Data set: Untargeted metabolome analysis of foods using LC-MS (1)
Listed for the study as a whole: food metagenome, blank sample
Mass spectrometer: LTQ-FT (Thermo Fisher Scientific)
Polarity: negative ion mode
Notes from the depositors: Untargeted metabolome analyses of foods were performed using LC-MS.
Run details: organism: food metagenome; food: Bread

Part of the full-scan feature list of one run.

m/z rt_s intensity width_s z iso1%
660.235 1128 2.7e5 10 1 21
498.183 1128 9.9e4 7 - -
679.230 1128 9.9e4 10 1 24
822.289 1128 9.7e4 7 - -
531.193 1128 8.2e4 17 1 20
1100.353 1128 8.1e4 7 - -
661.220 1128 6.1e4 7 - -
729.222 1128 5.8e4 10 1 26
1017.317 1128 5.5e4 10 1 33
739.251 1128 5.4e4 10 1 20
621.225 1128 5.4e4 15 1 15
470.152 1128 5.1e4 10 - -
567.169 1130 1.7e5 17 1 18
665.251 1130 9.8e4 9 1 27
649.219 1135 1.2e5 15 1 24
577.199 1135 1.2e5 17 1 22
302.066 1141 1.1e5 10 1 7
312.095 1141 8.0e4 10 1 9
405.117 1145 2.1e5 10 1 12
369.140 1145 1.6e5 10 1 11
415.145 1145 1.4e5 10 1 13
487.167 1145 1.1e5 10 1 15
377.086 1153 6.0e4 45 - -
282.084 1178 3.4e5 12 1 7
565.176 1178 2.4e5 12 1 17
611.181 1178 2.1e5 12 1 19
318.061 1178 1.1e5 15 1 8
624.201 1178 5.4e4 15 1 21
601.152 1180 5.5e5 12 1 19
683.202 1180 4.8e5 13 1 23
848.268 1180 1.2e5 12 1 28
1131.362 1180 6.2e4 10 1 44
400.111 1182 3.7e5 15 1 12
668.192 1182 9.8e4 10 1 23
586.142 1182 6.8e4 13 1 17
621.188 1196 1.4e5 36 1 20
459.135 1196 1.2e5 36 1 14
783.240 1196 6.6e4 31 1 25
377.085 1219 6.7e4 101 1 9
539.138 1219 5.6e4 54 1 17
549.167 1240 5.0e4 157 1 17
533.172 1265 5.5e4 24 1 19
1179.366 1448 5.6e5 18 1 49
671.204 1451 5.7e4 18 1 25
1281.434 1451 5.0e4 15 1 48
1115.596 1766 1.4e5 15 2 130
604.240 1815 1.2e5 16 1 20
472.158 1908 5.9e4 18 1 17
586.283 1948 2.3e5 15 1 21
1172.140 1954 6.8e4 18 2 133
323.135 2070 4.7e4 17 1 13
563.140 2306 8.9e4 30 - -
820.444 2336 5.3e4 14 2 89
563.140 2358 1.7e5 22 1 25
452.219 2431 4.8e4 16 1 27
864.353 2439 8.2e4 16 1 39
366.119 2452 6.8e4 19 1 16
852.444 2486 5.0e4 14 2 91
1165.638 2500 8.1e4 13 1 61
1262.692 2539 5.3e4 19 1 77
826.925 2589 5.4e4 14 2 89
466.234 2600 8.7e4 17 1 24
686.408 2640 2.1e5 14 1 29
1268.560 2642 7.4e4 17 1 69
653.171 2696 5.0e4 13 1 31
623.161 2699 4.9e4 16 1 30
815.390 2913 6.0e4 15 1 39
1254.184 2967 4.6e4 15 2 148
614.330 2979 1.1e5 23 1 25
653.338 2999 1.3e5 17 1 29
653.337 3040 7.5e5 17 1 29
1397.747 3061 6.0e4 12 2 146
491.286 3152 4.9e4 38 - -
491.286 3237 6.9e4 18 1 25
575.310 3284 4.9e4 37 1 28
375.265 3337 2.1e5 11 1 21
393.275 3343 1.7e5 17 1 20
439.281 3343 7.1e4 17 1 19
429.252 3343 5.6e4 17 1 19
359.270 3405 8.5e4 9 - -
423.286 3416 2.8e5 22 1 21
413.257 3416 2.0e5 19 1 21
757.386 3416 7.6e4 14 1 29
359.270 3419 4.6e5 19 1 20
377.281 3419 1.2e5 19 1 19
427.318 3424 4.7e4 16 1 19
449.275 3465 3.6e5 17 1 20
403.270 3465 1.0e5 17 1 20
439.247 3465 8.7e4 17 1 18
1147.476 3480 6.0e4 18 1 65
598.335 3543 2.1e5 17 1 26
327.217 3558 2.3e6 20 1 15
655.442 3558 2.4e5 14 1 36
750.528 3661 4.8e4 130 - -
747.565 3673 6.6e4 133 - -
330.237 3681 1.3e5 8 - -
330.236 3703 1.7e6 8 - -
879.569 3709 1.4e5 14 1 45
690.575 3711 4.6e4 22 - -
329.227 3713 7.0e4 26 1 27
